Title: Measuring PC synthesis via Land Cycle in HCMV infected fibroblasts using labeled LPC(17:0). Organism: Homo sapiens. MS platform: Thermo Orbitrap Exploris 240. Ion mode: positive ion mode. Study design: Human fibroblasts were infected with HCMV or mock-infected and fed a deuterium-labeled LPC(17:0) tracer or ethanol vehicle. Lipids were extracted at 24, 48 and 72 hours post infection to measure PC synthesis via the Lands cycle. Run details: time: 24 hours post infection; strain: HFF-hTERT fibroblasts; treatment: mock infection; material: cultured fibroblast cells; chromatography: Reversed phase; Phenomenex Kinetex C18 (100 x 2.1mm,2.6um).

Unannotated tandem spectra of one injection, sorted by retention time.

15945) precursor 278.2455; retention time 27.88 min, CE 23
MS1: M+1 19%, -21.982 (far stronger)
moz = [67.979, 101.965, 278.246];
y = [26.6, 26.9, 100.0];

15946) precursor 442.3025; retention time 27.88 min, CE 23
moz = [52.013, 148.042, 290.098, 442.300];
y = [8.7, 8.9, 9.1, 100.0];

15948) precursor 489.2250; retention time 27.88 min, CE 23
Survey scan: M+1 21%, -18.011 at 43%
moz = [161.845, 224.897, 275.940, 359.386, 433.251, 489.225];
y = [2.8, 3.0, 3.2, 3.2, 4.3, 100.0];

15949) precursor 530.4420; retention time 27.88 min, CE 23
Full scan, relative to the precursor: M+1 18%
moz = [57.135, 58.374, 72.152, 78.438, 85.328, 94.245, 129.997, 190.178, 215.706, 507.466];
y = [100.0, 86.4, 87.1, 85.6, 86.7, 87.1, 85.5, 93.6, 98.2, 93.7];

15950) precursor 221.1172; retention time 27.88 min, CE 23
moz = [88.978, 90.977, 165.055, 221.117];
y = [6.2, 23.2, 5.2, 100.0];

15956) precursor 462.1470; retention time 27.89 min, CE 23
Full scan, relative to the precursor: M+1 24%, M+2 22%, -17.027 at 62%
moz = [65.926, 100.130, 152.065, 202.066, 203.053, 239.207, 239.945, 374.461];
y = [49.5, 55.4, 60.2, 100.0, 54.4, 65.5, 58.1, 57.8];

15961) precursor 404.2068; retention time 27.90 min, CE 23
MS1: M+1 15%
moz = [55.899, 126.116, 127.977, 143.842];
y = [83.7, 86.6, 89.5, 100.0];

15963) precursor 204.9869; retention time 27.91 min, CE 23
moz = [85.102, 204.987];
y = [9.2, 100.0];

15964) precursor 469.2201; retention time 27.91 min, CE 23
moz = [190.019, 232.965, 241.889, 298.977, 469.220];
y = [12.2, 12.8, 12.1, 10.1, 100.0];

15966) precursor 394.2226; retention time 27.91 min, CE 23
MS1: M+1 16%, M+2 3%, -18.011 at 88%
moz = [55.963, 64.087, 87.086, 88.927, 126.914, 135.147, 137.106, 225.088, 255.053, 278.987];
y = [78.8, 93.5, 78.3, 85.2, 82.9, 77.8, 100.0, 95.3, 89.7, 80.7];

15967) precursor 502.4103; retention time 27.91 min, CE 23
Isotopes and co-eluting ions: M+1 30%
moz = [149.045, 167.056, 196.765, 281.051, 290.981, 299.062, 359.027, 364.399, 415.037];
y = [34.9, 29.7, 26.8, 25.0, 28.5, 100.0, 37.4, 24.7, 71.8];

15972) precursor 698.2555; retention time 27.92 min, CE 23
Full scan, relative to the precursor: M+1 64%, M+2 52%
moz = [80.006, 86.045, 87.096, 93.859, 107.015, 115.065, 140.988, 172.838, 221.084, 239.095, 261.036, 295.103, 369.123, 387.278, 537.830, 667.970];
y = [33.5, 34.1, 37.8, 32.4, 32.6, 31.2, 35.9, 35.3, 58.2, 92.1, 37.9, 88.2, 100.0, 36.6, 37.2, 36.3];

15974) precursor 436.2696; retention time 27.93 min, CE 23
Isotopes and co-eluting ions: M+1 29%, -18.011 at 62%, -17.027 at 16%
moz = [71.924, 103.988, 171.208, 174.199, 198.115, 207.138, 342.739];
y = [68.8, 100.0, 66.8, 65.6, 65.2, 76.4, 73.4];

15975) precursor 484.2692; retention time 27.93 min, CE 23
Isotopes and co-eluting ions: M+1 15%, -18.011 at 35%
moz = [65.928, 74.919, 108.090, 130.875, 303.281, 345.681, 484.274];
y = [22.0, 22.5, 18.7, 19.6, 22.1, 25.0, 100.0];

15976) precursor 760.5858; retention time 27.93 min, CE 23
moz = [184.073, 281.052, 299.062, 300.062, 301.059, 355.071, 356.072, 357.068, 359.029, 360.031, 361.027, 415.036, 416.037, 417.032, 429.089, 430.089, 431.087, 505.107];
y = [100.0, 25.4, 91.6, 50.8, 38.9, 30.9, 21.5, 34.0, 23.5, 22.9, 26.1, 23.0, 27.6, 41.6, 29.7, 25.5, 52.1, 50.7];

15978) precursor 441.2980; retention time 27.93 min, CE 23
moz = [67.941, 105.969, 235.784, 319.323, 343.842, 441.297];
y = [3.6, 3.0, 3.2, 3.1, 3.4, 100.0];

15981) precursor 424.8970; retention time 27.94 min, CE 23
moz = [74.065, 88.978, 108.141, 256.065, 271.329, 289.282];
y = [85.2, 83.4, 100.0, 82.2, 82.4, 89.7];

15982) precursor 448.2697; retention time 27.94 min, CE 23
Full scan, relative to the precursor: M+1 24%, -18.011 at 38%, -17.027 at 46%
moz = [54.041, 54.912, 80.936, 198.093, 347.978, 365.202, 433.864];
y = [86.8, 76.6, 77.0, 90.3, 95.7, 82.2, 100.0];

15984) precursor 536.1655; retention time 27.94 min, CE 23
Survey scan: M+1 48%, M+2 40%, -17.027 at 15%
moz = [65.096, 123.998, 248.979, 257.197, 281.050, 299.062, 415.039, 493.544, 493.860, 503.106];
y = [14.5, 18.6, 15.6, 14.2, 23.9, 100.0, 45.4, 16.3, 16.8, 29.3];

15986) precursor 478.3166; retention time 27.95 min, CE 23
moz = [76.081, 94.115, 103.851, 118.147, 247.777];
y = [67.2, 66.8, 74.8, 79.9, 100.0];

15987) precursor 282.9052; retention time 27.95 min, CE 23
moz = [51.013, 117.137, 130.138];
y = [100.0, 92.9, 96.9];

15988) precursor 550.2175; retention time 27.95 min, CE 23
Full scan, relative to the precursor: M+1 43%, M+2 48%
moz = [127.029, 184.171, 385.774, 474.503];
y = [79.1, 77.8, 93.5, 100.0];

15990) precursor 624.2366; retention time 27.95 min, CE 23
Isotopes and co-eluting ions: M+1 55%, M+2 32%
moz = [71.031, 110.875, 210.111, 221.068, 221.084, 295.104, 299.116, 369.122, 387.860, 394.063];
y = [43.1, 41.0, 44.5, 43.2, 44.7, 100.0, 43.3, 78.6, 52.3, 52.5];

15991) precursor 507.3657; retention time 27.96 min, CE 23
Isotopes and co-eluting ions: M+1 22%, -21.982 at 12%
moz = [117.948, 143.022, 177.139, 386.108, 435.110, 507.365];
y = [6.5, 7.2, 7.5, 6.6, 6.5, 100.0];

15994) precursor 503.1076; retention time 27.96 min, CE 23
moz = [90.026, 149.045, 152.098, 167.056, 239.095, 281.052, 299.062, 353.822, 359.028, 371.259, 415.037];
y = [19.6, 34.3, 26.0, 35.8, 30.1, 31.4, 100.0, 22.1, 24.3, 21.4, 81.0];

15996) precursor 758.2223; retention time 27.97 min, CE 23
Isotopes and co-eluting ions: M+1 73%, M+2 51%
moz = [80.948, 149.045, 167.056, 184.074, 221.085, 225.043, 239.094, 281.051, 295.104, 299.062, 341.018, 355.070, 359.028, 369.122, 415.036, 429.088, 503.107, 758.222];
y = [4.6, 12.5, 7.9, 11.7, 17.4, 11.2, 23.1, 36.9, 5.4, 100.0, 10.0, 53.6, 37.1, 7.3, 55.8, 64.8, 59.4, 8.1];

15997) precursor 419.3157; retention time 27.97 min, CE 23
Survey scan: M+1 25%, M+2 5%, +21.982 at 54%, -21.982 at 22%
moz = [76.999, 88.978, 153.947, 321.170];
y = [100.0, 99.6, 89.6, 98.7];

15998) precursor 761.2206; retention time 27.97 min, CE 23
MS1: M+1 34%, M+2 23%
moz = [184.073, 202.065, 221.086, 281.052, 283.048, 299.062, 300.063, 301.059, 303.265, 356.071, 357.069, 360.030, 372.061, 417.036, 431.088, 432.088, 504.111, 506.105];
y = [100.0, 18.0, 11.3, 15.6, 13.4, 39.5, 25.5, 29.7, 9.5, 15.1, 11.4, 17.1, 9.5, 13.9, 22.4, 11.3, 9.9, 24.8];

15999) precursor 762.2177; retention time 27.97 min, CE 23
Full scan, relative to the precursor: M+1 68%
moz = [101.069, 106.012, 107.967, 184.073, 186.207, 301.058, 431.088, 451.971, 506.105, 507.102, 577.519];
y = [22.3, 24.8, 26.5, 100.0, 21.9, 42.2, 41.4, 26.0, 27.0, 24.4, 48.6];

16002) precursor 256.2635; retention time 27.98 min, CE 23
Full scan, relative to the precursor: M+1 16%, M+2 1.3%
moz = [256.263];
y = [100.0];

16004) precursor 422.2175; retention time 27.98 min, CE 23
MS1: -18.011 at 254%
moz = [59.481, 63.615, 66.847, 133.661, 166.312, 192.496, 260.792];
y = [89.6, 96.3, 92.8, 94.0, 75.1, 99.9, 100.0];

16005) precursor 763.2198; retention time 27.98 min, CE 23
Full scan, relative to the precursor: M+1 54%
moz = [80.948, 107.967, 108.964, 184.073, 188.787, 246.222, 274.931, 301.059, 342.148, 511.031];
y = [100.0, 61.4, 66.3, 73.9, 55.0, 54.9, 56.1, 71.9, 56.2, 55.9];

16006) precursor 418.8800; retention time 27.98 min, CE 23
moz = [54.370, 57.865, 74.647, 80.431, 84.169, 88.345, 109.282, 174.402, 184.546, 191.045, 402.834];
y = [90.1, 77.3, 78.2, 79.2, 86.3, 76.5, 84.3, 89.1, 100.0, 82.0, 97.0];

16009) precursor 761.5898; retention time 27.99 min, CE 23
moz = [80.948, 88.978, 184.074, 281.052, 299.062, 300.063, 301.060, 302.061, 339.852, 355.071, 356.071, 357.070, 429.091, 431.089, 432.090, 445.186, 505.106, 506.107];
y = [31.3, 24.7, 100.0, 43.5, 49.4, 43.8, 72.1, 30.9, 26.5, 26.4, 32.3, 39.1, 37.8, 36.1, 53.0, 27.1, 57.3, 68.7];

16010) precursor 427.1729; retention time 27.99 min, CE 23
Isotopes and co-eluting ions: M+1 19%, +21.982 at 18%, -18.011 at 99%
moz = [208.882, 227.136, 336.736, 427.173];
y = [8.2, 8.5, 9.1, 100.0];

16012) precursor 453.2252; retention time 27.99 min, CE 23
moz = [58.917, 62.929, 102.095, 246.062, 246.295, 385.772, 393.232, 402.964, 453.226];
y = [19.6, 16.6, 20.0, 17.5, 20.0, 19.9, 17.6, 17.0, 100.0];

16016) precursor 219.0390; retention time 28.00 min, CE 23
moz = [51.158, 58.684, 66.292, 77.567, 80.459, 96.223, 110.454, 124.822, 180.417, 219.038];
y = [9.3, 9.2, 11.0, 9.5, 9.9, 11.0, 9.4, 9.0, 10.7, 100.0];

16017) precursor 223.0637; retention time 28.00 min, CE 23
moz = [154.807, 170.130, 198.167, 203.086, 223.064];
y = [10.0, 11.4, 13.4, 55.6, 100.0];

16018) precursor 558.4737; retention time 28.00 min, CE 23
moz = [153.860, 158.026, 210.051, 232.107, 283.015, 411.260, 477.727];
y = [88.2, 90.1, 80.6, 83.7, 90.8, 100.0, 90.2];

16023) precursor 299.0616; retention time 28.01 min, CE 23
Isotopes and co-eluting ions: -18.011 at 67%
moz = [139.041, 225.127, 281.051, 299.062];
y = [36.2, 42.3, 39.2, 100.0];

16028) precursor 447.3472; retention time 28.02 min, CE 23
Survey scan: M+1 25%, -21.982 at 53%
moz = [50.015, 355.814, 410.658, 429.146];
y = [33.4, 34.0, 34.6, 100.0];

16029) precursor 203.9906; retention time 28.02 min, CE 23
moz = [172.964, 196.002, 203.990];
y = [14.7, 14.3, 100.0];

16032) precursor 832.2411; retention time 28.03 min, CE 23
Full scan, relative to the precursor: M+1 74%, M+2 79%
moz = [107.967, 138.150, 202.089, 221.084, 239.095, 281.052, 299.062, 319.668, 355.070, 359.030, 415.038, 429.087];
y = [8.0, 6.5, 12.4, 13.6, 19.7, 13.7, 27.3, 7.3, 100.0, 8.5, 10.1, 12.7];

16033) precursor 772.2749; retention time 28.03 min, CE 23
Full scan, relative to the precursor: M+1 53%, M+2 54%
moz = [103.942, 203.085, 221.085, 295.102, 369.121, 379.455, 473.952];
y = [16.6, 100.0, 22.2, 42.0, 28.1, 20.3, 20.3];

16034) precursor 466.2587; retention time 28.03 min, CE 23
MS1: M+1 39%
moz = [60.093, 71.912, 129.870, 183.894, 241.102, 367.877];
y = [72.7, 88.2, 97.9, 72.3, 100.0, 66.1];

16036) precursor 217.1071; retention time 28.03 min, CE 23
moz = [155.070, 217.107];
y = [37.6, 100.0];

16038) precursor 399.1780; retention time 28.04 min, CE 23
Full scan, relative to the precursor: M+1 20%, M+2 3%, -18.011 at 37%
moz = [83.959, 100.052, 100.924, 101.057, 108.935, 124.986, 152.110, 190.073, 288.121, 300.731, 312.301, 399.178];
y = [1.4, 1.2, 1.3, 1.4, 1.2, 1.1, 1.2, 1.3, 1.2, 1.3, 1.4, 100.0];

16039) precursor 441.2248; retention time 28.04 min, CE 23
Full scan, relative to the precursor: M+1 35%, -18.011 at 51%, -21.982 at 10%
moz = [57.016, 90.001, 96.102, 146.191, 159.822, 441.225];
y = [2.9, 2.5, 2.4, 2.7, 2.6, 100.0];

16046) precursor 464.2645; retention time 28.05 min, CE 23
moz = [135.881, 287.353, 304.856, 444.676];
y = [96.2, 86.9, 100.0, 88.1];

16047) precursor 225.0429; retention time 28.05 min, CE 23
moz = [60.048, 71.901, 78.103, 96.091, 169.026, 225.043];
y = [18.6, 21.9, 17.5, 17.7, 17.6, 100.0];

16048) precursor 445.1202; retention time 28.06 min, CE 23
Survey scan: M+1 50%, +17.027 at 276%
moz = [61.929, 64.897, 67.984, 70.903, 88.978, 143.950, 219.980, 359.029, 377.773, 397.449];
y = [37.4, 51.8, 51.8, 38.4, 47.8, 42.1, 50.6, 100.0, 40.0, 43.6];

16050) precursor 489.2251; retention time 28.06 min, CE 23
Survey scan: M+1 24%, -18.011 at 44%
moz = [66.037, 71.957, 98.876, 322.255, 352.246, 418.996, 489.226];
y = [5.8, 6.3, 5.5, 6.0, 6.0, 6.8, 100.0];

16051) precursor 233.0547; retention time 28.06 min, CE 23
moz = [109.146, 233.054];
y = [9.1, 100.0];

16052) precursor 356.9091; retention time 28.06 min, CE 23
moz = [53.022, 73.047, 102.139, 106.941];
y = [75.5, 82.6, 91.2, 100.0];

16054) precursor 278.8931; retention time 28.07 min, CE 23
moz = [102.965, 163.066, 244.873];
y = [100.0, 98.0, 90.7];

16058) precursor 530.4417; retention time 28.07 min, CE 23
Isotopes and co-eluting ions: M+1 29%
moz = [57.323, 59.968, 80.478, 81.881, 86.126, 112.552, 116.218, 134.742, 264.831];
y = [94.0, 99.6, 85.9, 94.2, 100.0, 86.3, 91.0, 96.3, 95.6];

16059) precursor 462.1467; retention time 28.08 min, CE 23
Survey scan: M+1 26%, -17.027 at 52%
moz = [72.060, 101.861, 127.855, 276.765, 384.207];
y = [80.3, 95.1, 95.6, 100.0, 96.5];

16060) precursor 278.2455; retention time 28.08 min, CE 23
moz = [59.068, 86.997, 94.996, 104.924, 141.948, 194.200, 278.246];
y = [68.0, 57.9, 57.0, 53.6, 62.9, 50.0, 100.0];

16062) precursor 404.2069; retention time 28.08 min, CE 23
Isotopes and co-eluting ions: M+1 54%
moz = [64.972, 128.885, 139.878, 188.852];
y = [90.0, 93.5, 100.0, 90.6];

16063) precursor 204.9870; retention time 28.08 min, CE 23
moz = [57.055, 57.993, 71.047, 88.978, 120.081, 176.992, 204.987];
y = [9.3, 8.9, 11.3, 16.0, 9.7, 10.1, 100.0];

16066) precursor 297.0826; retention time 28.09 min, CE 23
moz = [54.029, 138.148, 236.038];
y = [100.0, 97.1, 93.3];

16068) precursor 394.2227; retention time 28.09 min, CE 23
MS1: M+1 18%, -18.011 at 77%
moz = [54.464, 64.346, 94.158, 122.463, 156.499, 234.381, 366.142];
y = [83.5, 85.3, 87.0, 100.0, 88.1, 87.4, 84.2];

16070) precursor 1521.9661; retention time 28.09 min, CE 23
moz = [219.488, 864.302, 935.671, 985.643, 1521.966];
y = [18.1, 18.3, 21.2, 19.0, 100.0];

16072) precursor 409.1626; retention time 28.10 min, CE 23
moz = [69.894, 74.066, 328.225, 409.161];
y = [19.8, 19.0, 21.1, 100.0];

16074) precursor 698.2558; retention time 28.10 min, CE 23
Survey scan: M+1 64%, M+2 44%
moz = [74.032, 88.978, 188.882, 221.084, 239.095, 295.103, 299.061, 369.122, 686.201];
y = [19.3, 24.8, 24.8, 41.8, 100.0, 83.3, 25.8, 74.0, 23.3];

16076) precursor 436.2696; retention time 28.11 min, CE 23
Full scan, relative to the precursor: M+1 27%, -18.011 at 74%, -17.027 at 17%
moz = [65.931, 136.994, 147.133, 148.183, 170.030, 190.848, 395.703, 425.951];
y = [62.9, 70.8, 78.4, 79.0, 68.0, 78.5, 73.4, 100.0];

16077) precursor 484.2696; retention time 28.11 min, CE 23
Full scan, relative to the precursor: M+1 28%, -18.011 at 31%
moz = [56.056, 57.993, 69.079, 72.046, 74.892, 119.899, 182.142, 193.946, 271.211, 274.870, 281.707, 484.276];
y = [39.4, 32.7, 33.9, 34.1, 35.3, 37.8, 38.8, 32.1, 32.8, 34.6, 41.9, 100.0];

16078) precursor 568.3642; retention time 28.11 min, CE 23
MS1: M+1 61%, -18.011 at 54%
moz = [88.978, 121.075, 256.037, 278.933, 354.279, 394.481, 542.348];
y = [76.0, 85.4, 81.5, 85.1, 82.3, 100.0, 98.7];

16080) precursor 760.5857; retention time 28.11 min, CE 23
moz = [167.056, 184.073, 281.052, 299.062, 300.062, 301.059, 355.070, 356.071, 357.069, 359.029, 360.029, 415.037, 416.037, 417.036, 429.089, 430.089, 431.086, 505.105];
y = [17.6, 100.0, 29.8, 90.3, 29.8, 49.4, 20.7, 19.2, 24.4, 27.2, 25.6, 24.5, 17.7, 18.4, 29.2, 33.1, 61.3, 43.8];

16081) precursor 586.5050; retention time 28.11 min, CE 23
moz = [154.914, 182.056, 187.207, 470.019, 523.187];
y = [100.0, 79.7, 81.9, 78.6, 83.2];

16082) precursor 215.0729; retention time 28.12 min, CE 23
moz = [67.076, 90.032, 94.006, 146.970, 175.213, 186.922, 215.074];
y = [22.4, 29.0, 26.7, 22.2, 19.8, 25.2, 100.0];

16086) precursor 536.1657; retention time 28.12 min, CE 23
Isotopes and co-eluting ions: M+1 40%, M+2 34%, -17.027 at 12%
moz = [93.005, 260.015, 281.051, 299.061, 391.841, 415.037, 457.540, 503.107];
y = [14.9, 15.4, 27.0, 100.0, 15.9, 42.9, 16.6, 28.2];

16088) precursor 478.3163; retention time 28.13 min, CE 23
moz = [53.885, 56.775, 58.245, 61.773, 66.729, 68.950, 75.386, 78.391, 81.282, 99.636, 123.700, 137.582, 162.170, 190.607];
y = [81.2, 80.2, 86.1, 93.6, 78.4, 82.5, 93.9, 100.0, 76.6, 86.4, 79.3, 88.0, 81.1, 87.7];

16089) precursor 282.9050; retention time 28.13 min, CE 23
moz = [86.863, 184.112, 202.066];
y = [67.3, 66.7, 100.0];
